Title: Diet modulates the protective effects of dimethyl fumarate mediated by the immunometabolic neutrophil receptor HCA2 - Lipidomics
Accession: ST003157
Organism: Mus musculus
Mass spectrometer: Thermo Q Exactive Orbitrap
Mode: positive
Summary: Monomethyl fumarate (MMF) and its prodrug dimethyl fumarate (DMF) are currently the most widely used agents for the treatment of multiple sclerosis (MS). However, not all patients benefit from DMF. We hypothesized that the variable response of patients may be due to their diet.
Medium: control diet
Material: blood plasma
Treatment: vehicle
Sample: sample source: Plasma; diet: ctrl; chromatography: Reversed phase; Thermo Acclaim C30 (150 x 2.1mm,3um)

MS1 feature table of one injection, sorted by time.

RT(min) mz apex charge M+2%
1.19 738.441 6.2e7 1 -
1.19 760.454 5.1e7 2 -
1.19 557.006 3.8e7 3 -
1.19 571.681 3.4e7 3 -
1.19 586.356 2.5e7 3 -
1.19 542.331 2.5e7 3 -
1.19 826.490 2.4e7 - -
1.19 527.656 2.4e7 3 -
1.19 601.031 2.3e7 3 -
1.19 615.706 2.1e7 - -
1.19 848.506 1.8e7 - -
1.19 512.981 1.5e7 3 -
1.19 870.519 1.5e7 2 -
1.22 716.429 5.1e7 2 -
1.22 782.467 4.9e7 2 -
1.22 694.416 4.6e7 2 -
1.22 804.479 3.0e7 2 -
1.22 718.906 2.6e7 2 -
1.22 696.894 2.2e7 2 -
1.22 726.893 1.6e7 - -
1.26 740.920 2.0e7 2 -
1.26 762.933 1.9e7 2 -
1.26 770.919 1.9e7 2 -
1.26 784.945 1.8e7 2 -
1.26 792.932 1.6e7 2 -
1.26 814.944 1.5e7 2 -
1.26 806.959 1.5e7 2 -
1.26 674.880 1.3e7 2 -
1.29 751.383 9.4e7 2 -
1.29 773.396 9.1e7 2 -
1.29 729.370 8.4e7 2 -
1.29 817.422 8.3e7 2 -
1.29 795.409 7.9e7 2 -
1.29 839.435 6.7e7 2 -
1.29 861.448 6.7e7 2 -
1.29 707.358 6.5e7 2 -
1.29 787.422 6.2e7 2 -
1.29 765.409 6.2e7 2 -
1.29 685.345 6.0e7 2 -
1.29 743.396 5.8e7 2 -
1.29 809.435 5.6e7 2 -
1.29 883.460 5.6e7 2 -
1.29 847.421 5.3e7 1 -
1.29 781.383 4.6e7 2 -
1.29 803.396 4.5e7 2 -
1.29 721.384 4.4e7 2 -
1.29 759.370 4.4e7 2 -
1.29 699.371 4.3e7 2 -
1.29 831.448 4.3e7 2 -
1.29 905.473 4.2e7 2 -
1.29 825.409 4.0e7 2 -
1.29 677.358 3.8e7 2 -
1.29 737.358 3.7e7 2 -
1.29 853.461 3.4e7 2 -
1.29 869.435 3.4e7 2 -
1.29 663.332 3.2e7 2 -
1.29 715.344 2.8e7 2 -
1.29 875.473 2.8e7 2 -
1.29 891.447 2.8e7 2 -
1.29 655.345 2.6e7 2 -
1.29 927.486 2.6e7 2 -
1.29 913.461 2.4e7 2 -
1.29 641.319 2.3e7 - -
1.29 935.472 2.1e7 - -
1.29 748.906 2.0e7 2 -
1.29 693.332 1.9e7 - -
1.29 633.332 1.8e7 2 -
1.29 897.487 1.8e7 2 -
1.29 949.500 1.6e7 2 -
1.29 1391.726 1.6e7 1 -
1.29 1347.701 1.6e7 1 -
1.29 1375.753 1.5e7 1 -
1.29 971.512 1.5e7 2 -
1.29 1243.674 1.5e7 1 31
1.29 1523.805 1.5e7 1 29
1.29 1199.649 1.3e7 1 -
1.33 919.499 1.7e7 2 -
1.33 1259.649 1.7e7 1 25
1.33 1303.675 1.7e7 1 -
1.33 1287.700 1.6e7 1 33
1.33 1435.752 1.6e7 1 39
1.33 611.319 1.6e7 - -
1.41 315.077 1.3e7 - -
1.68 279.114 2.1e7 1 4
2.19 542.321 3.1e7 1 6
2.26 518.321 3.5e7 1 5
2.30 468.306 2.2e7 1 4
2.37 590.319 3.1e7 1 7
2.46 568.337 5.1e8 1 7
2.46 494.322 9.4e7 1 4
2.46 1135.667 3.3e7 1 -
2.46 1013.652 1.3e7 1 -
2.50 1111.667 5.2e7 1 29
2.50 1109.649 2.0e7 1 -
2.50 566.319 1.9e7 1 -
2.50 1037.651 1.5e7 1 -
2.56 544.337 8.9e8 1 6
2.56 1087.667 1.4e8 1 20
2.56 1085.649 2.4e7 1 -
2.56 526.326 1.9e7 1 -
2.61 1063.667 2.1e8 1 21
2.66 520.337 1.9e9 1 6
2.66 1039.667 3.9e8 1 21
2.66 502.326 4.2e7 1 7
2.70 482.321 1.7e7 1 -
2.70 1580.978 1.3e7 1 58
2.72 455.269 6.8e7 1 -
2.72 1061.648 5.4e7 1 -
2.72 542.318 4.0e7 1 -
2.83 508.336 1.4e7 - -
2.87 1015.661 2.5e7 1 -
2.87 1037.647 1.4e7 1 -
2.92 546.351 1.6e8 1 6
2.92 518.318 3.8e7 1 -
2.92 570.352 2.6e7 1 -
2.92 1042.684 2.1e7 - -
3.07 1013.648 6.9e7 1 -
3.11 496.337 2.4e9 1 5
3.11 991.667 6.8e8 1 17
3.11 478.326 7.3e7 1 4
3.11 1486.998 2.2e7 1 -
3.11 1508.979 2.2e7 1 49
3.20 1017.682 1.8e8 1 17
3.20 1024.725 4.6e7 1 16
3.25 529.396 1.9e8 1 6
3.25 1039.663 2.9e7 1 -
3.25 528.389 1.3e7 - -
3.30 522.352 9.2e8 1 5
3.30 1043.697 1.1e8 1 19
3.30 1065.678 4.1e7 1 20
3.30 1050.740 3.7e7 1 20
3.30 504.341 2.4e7 1 -
3.30 1072.722 1.4e7 1 -
3.35 544.334 4.6e7 1 4
3.39 674.440 1.6e7 3 -
3.39 703.790 1.3e7 3 -
3.44 645.089 1.8e7 3 -
3.44 659.765 1.8e7 3 -
3.44 936.604 1.4e7 2 -
3.48 548.367 3.8e7 1 6
3.48 914.591 2.2e7 2 -
3.48 542.257 1.7e7 1 9
3.48 630.414 1.7e7 3 -
3.54 870.565 3.1e7 2 -
3.54 892.578 2.8e7 2 -
3.54 615.739 1.5e7 3 -
3.58 848.552 3.3e7 2 -
3.58 482.357 3.2e7 1 5
3.63 510.352 9.4e7 1 5
3.63 826.539 3.1e7 2 -
3.63 804.526 2.7e7 2 -
3.63 782.513 1.8e7 2 -
3.63 532.334 1.5e7 1 -
3.68 616.173 3.1e7 1 9
3.73 508.373 1.5e7 1 -
3.82 556.273 1.6e7 1 9
3.99 524.368 2.6e9 1 5
3.99 1047.730 5.9e8 1 20
3.99 1069.711 1.4e8 1 19
3.99 506.358 7.1e7 1 5
3.99 1593.073 4.2e7 1 51
3.99 1331.392 2.3e7 2 -
3.99 1070.213 1.8e7 1 -
4.03 1073.745 1.7e7 1 20
4.08 546.350 1.5e8 1 6
4.08 550.383 5.2e7 1 6
4.08 482.322 1.6e7 1 -
4.13 487.277 3.6e7 1 4
4.37 538.386 4.4e7 1 6
4.79 574.383 2.0e7 1 6
4.82 552.401 3.2e7 1 6
5.85 675.677 3.8e7 1 13
5.85 338.341 3.3e7 1 -
6.94 778.538 1.4e7 1 -
7.02 780.553 8.4e7 1 13
7.02 802.535 1.5e7 1 -
7.09 804.552 1.2e8 1 -
7.09 854.568 5.5e7 1 17
7.09 826.534 2.2e7 1 -
7.13 701.558 8.8e7 1 11
7.13 723.540 3.0e7 1 11
7.29 754.537 2.2e7 1 -
7.40 830.568 1.8e8 1 16
7.40 852.549 3.3e7 1 -
7.40 608.464 1.6e7 1 8
7.45 780.552 1.8e8 1 14
7.45 802.534 3.2e7 1 -
7.49 730.537 7.2e7 1 11
7.49 752.519 1.4e7 1 -
7.67 756.552 5.5e8 1 12
7.67 778.534 7.0e7 1 -
7.67 689.558 3.6e7 1 9
7.67 792.552 3.0e7 1 13
7.71 806.567 6.9e8 1 15
7.71 828.548 7.9e7 1 -
7.71 1562.110 1.6e7 1 -
7.71 1584.093 1.6e7 1 -
7.82 780.552 3.5e8 1 -
7.82 802.534 3.0e7 1 -
7.82 818.566 1.7e7 1 17
7.87 599.502 8.7e7 1 10
7.87 876.557 4.1e7 1 15
7.87 719.568 1.6e7 1 -
7.87 859.530 1.4e7 1 13
7.87 881.512 1.3e7 1 15
7.98 782.568 1.3e9 1 13
7.98 804.549 9.7e7 1 -
7.98 1564.127 5.1e7 1 47
7.98 625.517 3.2e7 1 10
7.98 1586.108 2.3e7 1 82
7.98 902.573 1.7e7 1 18
8.04 768.553 4.2e7 1 -
8.09 575.502 2.7e7 1 9
8.20 794.568 3.3e7 1 14
8.20 623.503 2.0e7 1 -
8.20 601.518 1.4e7 1 11
8.24 766.535 1.9e7 - -
8.29 744.553 1.4e8 1 12
8.29 1194.816 6.6e7 1 36
8.35 1562.111 1.6e7 1 53
8.40 828.548 8.9e7 1 15
8.40 770.568 5.4e7 1 13
8.40 1634.109 3.9e7 1 75
8.40 2441.675 2.2e7 1 16
8.40 2442.174 1.3e7 1 -
8.42 806.568 5.3e9 1 15
8.42 703.573 6.4e8 1 11
8.42 1612.128 5.4e8 1 56
8.42 1509.133 9.2e7 1 47
8.53 1638.142 1.1e8 1 56
8.53 706.537 3.3e7 1 11
8.53 725.555 1.5e7 1 10
8.58 832.582 9.7e8 1 16
8.58 1660.125 2.0e7 1 58
8.58 1664.160 1.9e7 1 61
8.58 1544.206 1.3e7 - -
8.63 738.646 3.0e8 1 12
8.63 854.565 4.5e7 1 13
8.63 760.628 3.0e7 - -
8.63 737.640 1.3e7 - -
8.68 792.588 3.0e7 1 -
8.74 732.553 2.9e8 1 11
8.74 858.598 3.2e7 1 15
8.74 729.589 2.2e7 1 -
8.80 804.549 8.0e7 1 -
8.80 764.522 5.0e7 1 10
8.80 1546.082 4.9e7 1 47
8.80 1514.112 3.9e7 1 -
8.80 1586.109 3.4e7 1 -
8.80 1955.911 2.0e7 1 -
8.80 1955.409 1.8e7 1 -
8.80 623.502 1.6e7 1 -
8.86 782.569 6.3e9 1 -
8.86 1564.129 8.3e8 1 48
8.86 786.578 2.4e7 1 -
8.86 1524.120 2.4e7 1 -
8.91 808.583 2.0e9 1 14
8.91 1590.143 3.1e8 1 50
8.91 1616.158 5.6e7 1 53
8.91 570.546 4.0e7 1 -
8.91 830.565 2.3e7 1 -
8.91 790.537 1.4e7 1 -
8.91 1572.096 1.4e7 1 -
8.91 1613.127 1.3e7 - -
8.98 820.581 3.6e7 - -
8.98 808.504 1.3e7 - -
9.03 1540.127 2.1e8 1 -
9.03 2286.683 1.6e7 1 -
9.09 758.569 8.2e9 1 12
9.09 1516.130 2.0e9 1 46
9.09 1907.401 1.5e7 1 -
9.14 1538.109 3.4e7 1 -
9.14 758.626 3.2e7 1 -
9.14 2295.671 1.4e7 1 -
9.18 1542.144 6.4e8 1 45
9.18 780.550 9.6e7 1 -
9.18 790.571 2.2e7 1 -
9.18 1538.610 1.6e7 2 -
9.25 784.583 2.8e9 1 14
9.25 1568.157 1.8e8 1 44
9.25 1564.125 3.8e7 1 -
9.25 740.522 3.3e7 1 13
9.25 1498.082 2.3e7 1 40
9.25 1564.627 1.8e7 2 -
9.25 1551.619 1.6e7 2 -
9.30 1524.097 2.0e7 1 46
9.30 1590.140 1.7e7 1 -
9.30 599.501 1.5e7 1 -
9.36 806.565 8.9e7 1 -
9.36 820.583 8.8e7 1 15
9.36 766.537 4.1e7 1 13
9.36 625.518 1.5e7 1 -
9.36 1550.114 1.3e7 1 -
9.47 775.594 5.7e7 1 11
9.47 720.554 1.8e7 1 12
9.53 753.613 2.0e9 1 11
9.53 1506.217 1.5e8 1 41
9.53 752.607 1.2e8 - -
9.53 1511.173 5.0e7 1 46
9.53 716.521 1.9e7 1 -
9.53 1505.211 1.8e7 - -
9.53 1536.181 1.7e7 - -
9.59 808.583 5.5e8 1 -
9.59 627.534 3.7e8 1 11
9.59 904.590 1.7e8 1 15
9.59 1537.189 1.5e8 1 45
9.59 792.588 8.1e7 1 15
9.59 887.563 5.8e7 1 16
9.59 1561.188 5.5e7 1 88
9.59 1592.159 4.1e7 1 95
9.59 1640.167 3.6e7 1 51
9.59 1671.139 3.1e7 1 52
9.59 1791.145 2.8e7 1 54
9.59 1774.118 2.5e7 1 66
9.65 746.570 7.9e7 1 12
9.65 1568.160 7.3e7 1 51
9.65 818.603 5.9e7 1 14
9.65 909.545 1.5e7 1 16
9.65 1618.174 1.4e7 1 60
9.70 810.598 3.6e8 1 13
9.70 766.574 8.0e7 1 -
9.70 748.528 1.9e7 1 -
9.70 742.538 1.7e7 1 13
9.82 832.582 2.6e7 1 -
9.87 796.585 2.4e8 1 -
9.87 603.535 6.4e7 1 9
9.87 822.600 3.0e7 1 13
9.87 807.636 2.9e7 1 13
9.87 818.566 2.7e7 1 -
9.87 880.591 2.3e7 1 16
9.98 663.454 6.2e8 1 11
9.98 1342.928 2.5e8 1 43
9.98 607.391 1.1e8 1 9
9.98 680.480 8.9e7 1 12
9.98 685.435 7.1e7 1 11
9.98 1347.882 6.8e7 1 -
9.98 551.328 3.3e7 1 -
9.98 495.266 1.7e7 1 -
9.98 1326.905 1.7e7 - -
10.08 742.575 2.9e7 1 -
10.14 772.586 4.2e8 1 13
10.14 768.591 2.7e8 1 12
10.14 794.569 5.2e7 1 -
10.14 790.572 3.4e7 1 -
10.20 794.605 2.0e8 1 13
10.20 798.600 5.3e7 1 14
10.20 816.587 3.3e7 1 -
10.20 724.528 1.3e7 1 -
10.31 856.581 1.2e8 1 16
10.31 860.615 4.9e7 1 24
10.31 1606.181 1.4e7 1 58
10.35 834.601 2.3e9 1 16
10.35 1668.193 1.1e8 1 61
10.35 1690.174 3.3e7 1 66
10.42 734.570 7.7e8 1 11
10.42 744.590 8.2e7 1 13
10.42 731.606 6.6e7 1 12
10.42 1568.161 4.9e7 1 -
10.42 756.551 3.1e7 1 -
10.42 771.607 1.5e7 - -
10.42 1590.142 1.4e7 1 74
10.42 820.621 1.4e7 1 12
10.49 1594.177 6.9e7 1 -
10.49 1494.146 5.3e7 1 45
10.49 627.534 1.7e7 1 -
10.49 1616.158 1.4e7 1 70
10.59 760.585 4.2e9 1 12
10.59 1520.163 4.3e8 1 46
10.59 782.566 1.2e8 1 -
10.59 1542.143 6.5e7 1 55
10.59 2302.724 3.3e7 1 29
10.59 2303.224 2.1e7 - -
10.59 1542.645 1.7e7 1 -
10.66 1546.176 6.2e7 1 46
10.71 808.583 2.6e7 1 -
10.71 1592.158 1.9e7 1 -
10.77 1570.177 1.5e8 1 55
10.77 684.203 2.6e7 1 50
10.77 792.555 1.7e7 1 -
10.83 810.601 5.4e9 1 14
10.83 1620.194 5.5e8 1 55
10.94 836.614 1.6e8 1 16
10.94 832.580 1.2e8 1 -
10.94 1642.174 4.7e7 1 76
10.94 1642.676 1.6e7 1 -
10.99 1618.174 1.5e7 1 -
11.04 1596.190 1.6e8 1 61
11.04 814.616 2.9e7 - -
11.04 809.652 2.4e7 - -
11.04 634.540 1.4e7 1 -
11.04 2404.769 1.3e7 1 78
11.09 786.541 3.0e7 1 22
11.09 1546.179 1.3e7 1 47
11.15 786.601 6.9e9 1 13
11.15 1572.194 9.1e8 1 51
11.15 2357.787 1.8e7 1 -
11.21 2379.770 1.7e7 2 -
11.30 768.556 6.3e7 1 13
11.30 1594.175 5.6e7 1 -
11.30 1554.148 4.0e7 1 51
